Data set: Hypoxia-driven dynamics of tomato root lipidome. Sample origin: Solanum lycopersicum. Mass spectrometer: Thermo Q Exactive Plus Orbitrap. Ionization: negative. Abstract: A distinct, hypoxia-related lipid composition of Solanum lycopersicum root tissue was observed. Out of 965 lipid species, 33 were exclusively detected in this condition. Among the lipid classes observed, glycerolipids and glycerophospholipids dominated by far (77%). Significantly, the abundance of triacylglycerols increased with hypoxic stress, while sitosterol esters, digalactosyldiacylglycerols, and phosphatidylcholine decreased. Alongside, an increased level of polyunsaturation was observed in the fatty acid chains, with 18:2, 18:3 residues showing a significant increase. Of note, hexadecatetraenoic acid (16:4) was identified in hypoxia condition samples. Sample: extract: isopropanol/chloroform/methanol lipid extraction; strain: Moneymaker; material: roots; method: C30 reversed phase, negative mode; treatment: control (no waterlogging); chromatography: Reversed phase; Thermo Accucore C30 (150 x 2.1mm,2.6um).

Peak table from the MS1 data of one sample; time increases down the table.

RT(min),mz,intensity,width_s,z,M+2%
8.99,133.9223,4.1e5,61,-,-
8.99,117.9177,3.0e5,6,-,-
8.99,113.0228,1.5e5,6,-,-
8.99,118.9351,1.0e5,70,-,-
8.99,118.9314,6.5e4,46,-,-
9.00,113.9249,5.1e5,25,-,-
9.00,144.9282,7.7e4,19,-,-
9.00,115.9594,7.1e4,8,-,-
9.00,144.9782,6.9e4,8,-,-
9.01,142.9278,5.6e5,16,-,-
9.01,101.9227,9.7e4,19,-,-
9.04,112.9806,1.1e5,9,-,-
9.04,803.1972,8.2e4,9,1,-
9.04,115.9155,7.1e4,8,-,-
9.05,112.9807,1.2e5,3,-,-
9.05,113.0238,8.7e4,3,-,-
9.06,112.9459,1.2e5,12,-,-
9.07,113.9875,4.0e5,12,-,-
9.08,113.0225,1.3e5,3,-,-
9.09,112.9800,1.1e5,6,-,-
9.09,144.9165,6.4e4,12,-,-
9.10,112.9445,9.9e4,4,-,-
9.10,115.9152,6.8e4,7,-,-
9.11,117.9177,3.0e5,3,-,-
9.11,144.9283,7.1e4,16,-,-
9.11,137.0232,8.0e4,63,-,-
9.12,117.9238,1.0e5,68,-,-
9.13,226.9781,5.5e5,31,-,-
9.13,115.8791,7.5e4,8,-,-
9.13,144.8660,6.6e4,7,-,-
9.14,100.9245,3.3e5,5,-,-
9.14,114.9327,3.0e5,28,-,-
9.14,115.9152,7.9e4,12,-,-
9.14,130.9277,1.9e5,41,-,-
9.14,113.0226,1.3e5,2,-,-
9.14,115.9591,7.4e4,3,-,-
9.18,620.4251,7.4e4,17,1,-
9.19,113.0231,1.5e5,6,-,-
9.19,112.9804,1.0e5,12,-,-
9.19,115.9596,7.0e4,8,-,-
9.20,100.9245,3.0e5,2,1,-
9.20,796.5137,7.6e4,18,-,-
9.22,144.9789,6.4e4,13,-,-
9.23,619.4217,2.2e5,14,-,-
9.24,100.9245,3.4e5,3,-,-
9.24,194.0815,7.0e4,149,-,-
9.26,113.9249,4.8e5,6,-,-
9.26,117.9177,2.9e5,9,-,-
9.26,134.9206,1.2e5,32,-,-
9.26,115.9155,7.2e4,12,-,-
9.26,144.9166,7.1e4,16,-,-
9.26,115.8792,6.8e4,5,-,-
9.27,791.4955,5.6e5,5,1,16
9.27,113.0238,1.2e5,3,-,-
9.28,112.9459,1.4e5,6,-,-
9.29,113.9875,4.4e5,13,-,-
9.29,112.9799,1.3e5,6,-,-
9.29,114.9885,1.0e5,111,-,-
9.31,158.9898,1.1e5,10,-,-
9.32,871.1847,7.0e4,4,1,-
9.34,803.1971,3.8e5,5,-,-
9.34,804.1980,3.2e5,4,1,37
9.34,239.0593,7.6e4,5,-,-
9.37,112.9452,1.4e5,7,-,-
9.37,112.9883,1.3e5,24,-,-
9.37,633.4374,1.1e5,7,1,-
9.38,112.9802,1.3e5,14,-,-
9.41,117.9350,4.0e5,3,-,-
9.41,142.9278,3.1e5,8,-,-
9.42,638.4404,1.2e5,7,1,-
9.45,113.0228,1.6e5,5,-,-
9.45,112.9882,1.3e5,34,-,-
9.51,112.9459,1.3e5,10,-,-
9.51,248.9603,9.3e4,17,-,-
9.53,839.4986,2.0e5,6,1,-
9.53,146.9223,1.4e5,56,-,-
9.54,817.4878,1.5e5,7,-,-
9.55,113.0232,1.4e5,8,-,-
9.57,113.9875,4.2e5,5,-,-
9.57,818.4910,7.3e4,7,1,-
9.58,109.0664,1.1e5,6,-,-
9.59,117.9177,2.0e5,13,-,-
9.60,117.9350,4.6e5,4,-,-
9.62,131.9144,2.2e5,3,-,-
9.64,117.9350,5.1e5,4,-,-
9.64,117.9177,2.0e5,4,-,-
9.64,145.0495,1.7e5,125,-,-
9.64,608.3937,8.6e4,11,1,-
9.66,691.4346,7.9e4,29,-,-
9.66,142.9278,3.9e5,3,-,-
9.69,136.8904,1.0e5,11,-,-
9.69,838.4332,7.2e4,6,1,-
9.70,550.3880,5.1e5,7,1,7
9.70,621.4374,2.7e5,16,1,10
9.70,117.9177,2.2e5,2,-,-
9.70,216.8791,1.6e5,13,-,-
9.70,112.9447,1.0e5,3,-,-
9.71,219.8782,1.7e5,12,-,-
9.71,220.8770,1.7e5,13,-,-
9.71,190.8876,8.2e4,10,-,-
9.72,134.8934,4.0e5,10,-,-
9.72,222.8778,3.0e5,11,-,-
9.72,224.8798,1.3e5,13,-,-
9.72,112.9804,1.2e5,18,-,-
9.72,218.8774,1.1e5,12,-,-
9.72,221.8783,9.6e4,13,-,-
9.74,113.0227,1.6e5,8,-,-
9.75,142.9279,3.4e5,4,-,-
9.75,806.4976,1.0e5,7,1,15
9.79,817.4874,8.4e4,6,1,-
9.81,100.9245,2.7e5,13,-,-
9.81,138.0185,1.4e5,57,-,-
9.82,159.9778,2.9e5,46,-,-
9.82,160.9782,8.6e4,46,-,-
9.83,115.9150,6.5e4,17,-,-
9.83,117.9177,2.6e5,10,-,-
9.83,121.0281,1.3e5,238,-,-
9.83,810.5291,1.0e5,9,1,-
9.85,131.9144,2.6e5,14,-,-
9.86,144.9282,6.2e4,11,-,-
9.87,113.0223,1.5e5,3,-,-
9.87,112.9882,1.4e5,21,-,-
9.87,114.9885,1.1e5,33,-,-
9.87,789.5162,9.3e4,6,1,-
9.88,134.9206,1.0e5,45,-,-
9.90,114.9327,2.7e5,25,-,-
9.92,142.9278,5.0e5,5,-,-
9.92,342.8550,1.0e5,29,-,-
9.92,162.8924,9.1e4,30,-,-
9.92,187.9259,8.8e4,45,-,-
9.93,113.0232,1.6e5,6,-,-
9.93,115.9601,6.9e4,14,-,-
9.93,179.8914,6.5e4,25,-,-
9.94,303.8985,3.3e5,27,1,-
9.94,146.9207,2.4e5,34,-,-
9.94,200.8582,2.3e5,26,-,-
9.94,772.5137,2.2e5,8,1,9
9.94,257.9085,2.1e5,29,-,-
9.94,118.9351,9.0e4,45,-,-
9.94,160.9344,8.7e4,28,-,-
9.94,144.9162,6.8e4,7,-,-
9.94,115.9153,6.8e4,18,-,-
9.98,100.9245,3.2e5,11,-,-
9.98,113.0234,1.4e5,4,-,-
9.99,729.4715,1.0e5,7,1,-
9.99,805.4872,7.9e4,8,1,-
9.99,115.9602,7.0e4,4,-,-
9.99,144.9282,6.4e4,13,-,-
10.01,118.9255,1.7e5,46,-,-
10.02,142.9278,5.3e5,9,-,-
10.02,767.4873,3.5e5,6,1,13
10.02,112.9457,1.2e5,6,-,-
10.02,115.9152,7.3e4,23,-,-
10.02,115.8792,6.6e4,6,-,-
10.03,113.9249,4.8e5,3,-,-
10.03,117.9177,3.0e5,6,-,-
10.03,199.8504,2.1e5,26,-,-
10.03,146.9265,1.4e5,31,-,-
10.03,259.9007,1.3e5,26,-,-
10.03,101.9227,1.0e5,44,-,-
10.03,210.9159,7.8e4,29,-,-
10.03,256.9062,7.0e4,27,-,-
10.04,130.9277,1.7e5,7,-,-
10.04,765.4907,7.1e4,6,1,-
10.04,119.9230,8.2e4,15,-,-
10.06,764.4874,1.3e5,7,-,-
10.07,113.0226,1.4e5,5,-,-
10.07,112.9802,1.1e5,11,-,-
10.09,100.9245,3.1e5,7,-,-
10.09,131.9144,3.0e5,25,-,-
10.09,101.9323,2.7e5,45,-,-
10.09,112.9451,1.5e5,18,-,-
10.09,144.8652,6.6e4,4,-,-
10.10,119.9230,7.6e4,14,-,-
10.10,745.5306,6.3e4,7,-,-
10.12,130.9277,1.7e5,12,-,-
10.12,920.5956,1.7e5,20,1,23
10.12,117.9238,9.3e4,43,-,-
10.12,115.9236,7.3e4,46,-,-
10.12,213.9180,6.9e4,24,-,-
10.12,113.9249,4.8e5,7,-,-
10.12,133.9223,4.0e5,6,-,-
10.12,798.5295,3.3e5,19,1,16
10.12,824.5448,9.8e4,8,1,18
10.12,115.8797,6.4e4,8,-,-
10.13,145.9255,1.3e5,45,-,-
10.13,103.0386,1.0e5,153,-,-
10.14,142.9278,5.3e5,9,1,14
10.14,100.9245,3.1e5,6,-,-
10.14,114.9327,2.8e5,21,-,-
10.14,213.9101,1.2e5,37,-,-
10.16,113.9875,4.3e5,13,-,-
10.16,160.9173,1.2e5,44,-,-
10.17,115.8786,6.8e4,15,-,-
10.17,159.8929,6.3e4,31,-,-
10.18,722.4771,1.5e5,7,1,14
10.21,113.0227,1.6e5,14,-,-
10.21,729.4714,9.0e4,10,1,-
10.21,752.5241,6.6e4,6,1,-
10.22,156.9800,3.8e5,6,-,-
10.22,112.9801,1.4e5,9,-,-
10.22,144.9166,7.3e4,25,-,-
10.22,456.2186,6.7e4,8,-,-
10.23,144.9287,7.0e4,8,-,-
10.25,815.4988,2.2e5,8,-,-
10.25,102.9305,7.4e4,6,-,-
10.26,226.9781,5.4e5,32,-,-
10.26,133.9223,3.8e5,7,-,-
10.26,841.5130,1.5e5,6,1,17
10.27,149.9357,4.2e5,48,-,-
10.27,112.9464,1.1e5,9,-,-
10.28,652.4563,1.1e5,16,1,-
10.28,717.4716,8.4e4,20,1,-
10.30,113.9875,4.5e5,11,-,-
10.30,744.5273,1.4e5,6,-,-
10.30,112.9883,1.4e5,17,-,-
10.31,776.5534,1.6e5,7,1,11
10.31,684.4613,1.3e5,16,1,-
10.31,113.0242,6.4e4,7,-,-
10.33,594.4352,1.4e5,4,1,14
10.33,819.5020,9.4e4,5,1,18
10.33,248.9603,9.1e4,6,-,-
10.34,117.9350,2.3e5,5,-,-
10.34,526.4477,1.0e5,5,1,9
10.37,794.4976,1.4e5,6,1,13
10.40,146.9225,1.4e5,20,-,-
10.44,113.0230,1.0e5,5,-,-
10.44,729.4713,6.3e4,7,-,-
10.45,887.5139,4.1e5,7,1,16
10.46,933.5042,6.9e4,5,1,37
10.47,816.5023,1.0e5,6,1,12
10.49,841.5136,1.7e5,5,1,15
10.49,116.9195,3.0e5,6,-,-
10.52,786.5294,4.2e5,18,1,-
10.52,112.9803,6.5e4,5,-,-
10.55,117.9350,1.8e5,4,-,-
10.61,836.5167,1.1e5,5,1,17
10.62,112.9802,7.4e4,11,-,-
10.63,877.2157,5.5e5,5,1,66
10.63,983.5951,4.4e5,7,1,22
10.63,933.5042,2.6e5,6,1,23
10.63,117.9350,2.6e5,4,-,-
10.63,117.9177,1.2e5,18,-,-
10.64,113.9875,3.3e5,8,-,-
10.64,239.0593,1.1e5,5,-,-
10.65,113.0229,1.2e5,6,-,-
10.69,117.9350,3.4e5,3,-,-
10.69,791.5313,8.4e4,6,-,-
10.70,226.9781,1.8e5,6,1,-
10.70,739.4566,7.3e4,9,1,12
10.71,212.9103,3.5e5,18,-,-
10.71,142.9278,2.6e5,20,-,-
10.71,117.9177,1.7e5,4,-,-
10.72,116.9198,5.3e5,2,-,-
10.72,100.9245,1.8e5,19,-,-
10.74,112.9802,1.1e5,9,-,-
10.75,782.4985,6.3e4,13,-,-
10.76,112.9462,8.7e4,3,-,-
10.78,756.4823,2.0e5,11,1,13
10.84,819.5022,1.5e5,7,1,18
10.84,113.0226,1.4e5,3,-,-
10.84,740.5273,6.6e4,6,1,-
10.85,117.9350,3.4e5,9,-,-
10.86,113.9875,3.6e5,7,-,-
10.86,710.4768,8.5e4,7,1,-
10.87,117.9177,1.6e5,15,-,-
10.87,112.9451,1.0e5,8,-,-
10.90,812.5453,1.3e5,9,1,-
10.90,791.5316,1.2e5,6,1,11
10.90,369.3374,1.7e5,10,1,-
10.92,113.0233,8.8e4,4,-,-
10.93,100.9245,1.2e5,2,-,-
10.95,698.4770,2.6e5,19,-,-
10.96,885.4220,6.8e4,17,1,29
10.98,113.0234,9.3e4,6,-,-
11.00,142.9278,2.2e5,5,-,-
11.01,113.9875,2.5e5,4,-,-
11.01,146.9223,1.4e5,47,-,-
11.02,117.9177,1.9e5,5,-,-
11.02,113.0228,1.1e5,5,-,-
11.05,774.5294,2.8e5,8,-,-
11.06,156.9800,4.5e5,7,-,-
11.06,117.9350,4.1e5,8,-,-
11.06,769.5027,2.5e5,6,1,16
11.06,731.4873,1.2e5,9,1,16
11.07,829.5107,7.5e4,6,1,-
11.08,710.4772,6.3e4,6,-,-
11.09,131.9144,1.9e5,9,-,-
11.09,101.9400,9.6e4,8,-,-
11.10,293.1759,8.4e4,44,-,-
11.11,117.9350,4.5e5,3,-,-
11.11,113.9875,3.6e5,13,-,-
11.11,766.5027,1.9e5,6,1,15
11.11,112.9447,1.0e5,5,-,-
11.11,112.9800,9.4e4,15,-,-
11.12,113.9249,4.0e5,9,-,-
11.12,117.9177,2.1e5,4,-,-
11.12,226.9780,1.0e5,8,-,-
11.13,130.9277,1.4e5,19,-,-
11.13,112.9458,1.2e5,9,-,-
11.14,133.9223,2.8e5,14,-,-
11.14,145.0495,1.6e5,64,-,-
11.14,112.9807,1.1e5,14,-,-
11.15,838.5607,3.1e5,7,1,17
11.15,103.0386,1.0e5,80,-,-
11.16,142.9278,3.1e5,10,-,-
11.17,156.9800,5.3e5,8,-,-
11.17,113.0229,1.3e5,4,-,-
11.17,158.9813,7.5e4,27,-,-
11.17,158.9675,6.9e4,12,-,-
11.17,159.0388,6.3e4,6,-,-
11.20,780.5188,7.3e4,9,-,-
11.21,870.5262,9.7e4,9,1,-
11.22,775.5328,5.2e5,18,1,13
11.22,748.5140,2.4e5,7,1,33
11.22,699.4804,1.2e5,18,-,-
11.24,149.9357,4.2e5,63,-,-
11.25,858.4677,8.9e4,18,1,44
11.26,117.9350,4.4e5,5,-,-
11.26,112.9802,9.2e4,6,-,-
11.26,112.9808,7.7e4,4,-,-
11.26,156.9800,5.2e5,14,-,-
11.29,113.9875,3.8e5,4,-,-
11.29,142.9278,3.7e5,7,-,-
11.29,117.9177,2.5e5,11,-,-
11.30,112.9876,1.2e5,15,-,-
11.30,112.9800,1.2e5,2,-,-
11.30,112.9895,6.5e4,8,-,-
11.31,100.9245,2.7e5,23,-,-
11.31,112.9459,1.4e5,5,-,-
11.31,117.9237,7.9e4,28,-,-
11.32,118.9255,1.4e5,28,-,-
11.32,101.9227,8.1e4,24,-,-
11.32,115.9149,6.7e4,10,-,-
11.32,102.9305,6.6e4,24,-,-
11.34,724.4928,2.0e5,8,1,15
11.34,113.0225,1.7e5,4,-,-
11.35,113.9249,4.5e5,12,-,-
11.35,117.9177,2.7e5,7,-,-
11.35,121.0281,1.2e5,63,-,-
11.35,146.9265,1.1e5,14,-,-
11.35,682.4879,6.8e4,11,-,-
11.37,114.9327,2.7e5,26,-,-
11.37,190.9204,1.2e5,15,-,-
11.37,213.9102,1.2e5,8,-,-
11.37,818.5179,1.2e5,9,1,-
11.37,138.0185,1.1e5,34,-,-
11.37,115.9595,6.3e4,14,-,-
11.38,145.9301,4.2e5,12,-,-
11.38,131.9144,2.6e5,20,-,-
11.38,101.9400,1.4e5,13,-,-
11.38,216.8791,1.1e5,13,-,-
11.38,158.9897,1.1e5,10,-,-
11.38,118.9351,8.1e4,24,-,-
11.38,136.8904,7.5e4,9,-,-
11.38,162.8924,6.7e4,13,-,-
11.38,160.9345,6.4e4,9,-,-
11.39,226.9781,5.1e5,8,1,-
11.39,118.9228,4.7e5,10,-,-
11.39,258.9008,4.4e5,7,-,-
11.39,133.9223,3.6e5,15,1,-
11.39,101.9323,2.5e5,26,-,-
11.39,303.8985,2.2e5,7,1,-
11.39,134.8934,2.0e5,13,-,-
11.39,817.5144,2.0e5,10,-,-
11.39,200.8582,1.8e5,6,-,-
11.39,130.9277,1.6e5,10,-,-
11.39,257.9085,1.3e5,8,-,-
11.39,219.8782,1.2e5,12,-,-
11.39,220.8770,1.2e5,14,-,-
11.39,160.9173,1.1e5,12,-,-
11.39,259.9006,1.0e5,7,-,-
11.39,221.8783,8.1e4,12,-,-
11.39,224.8798,8.1e4,13,-,-
11.39,210.9159,7.1e4,8,-,-
11.39,342.8552,7.1e4,9,-,-
11.39,218.8774,6.9e4,14,-,-
11.41,222.8778,1.9e5,14,-,-
11.41,199.8504,1.6e5,6,-,-
11.41,112.9799,1.4e5,9,-,-
11.41,750.5077,1.2e5,6,1,16
11.41,134.9206,9.1e4,29,-,-
11.42,147.9200,9.7e4,124,-,-
11.42,187.9259,6.5e4,12,-,-
11.43,173.9253,2.2e5,13,-,-
11.43,770.4982,1.3e5,11,1,16
11.44,796.5136,3.3e5,7,1,15
11.45,158.9898,7.8e4,5,-,-
11.46,686.4770,3.6e5,14,1,12
11.46,146.9223,1.3e5,4,-,-
11.46,248.9603,8.4e4,5,-,-
11.52,100.9321,4.4e5,2,-,-
11.54,117.9350,1.5e5,15,-,-
11.54,693.4745,7.4e4,6,1,-
11.57,705.4717,8.6e4,7,1,-
11.60,113.0227,8.1e4,4,-,-
11.61,146.9225,1.4e5,25,-,-
11.62,889.5300,7.7e4,5,1,23
11.63,113.9875,2.2e5,13,-,-
11.64,116.9195,2.0e5,6,-,-
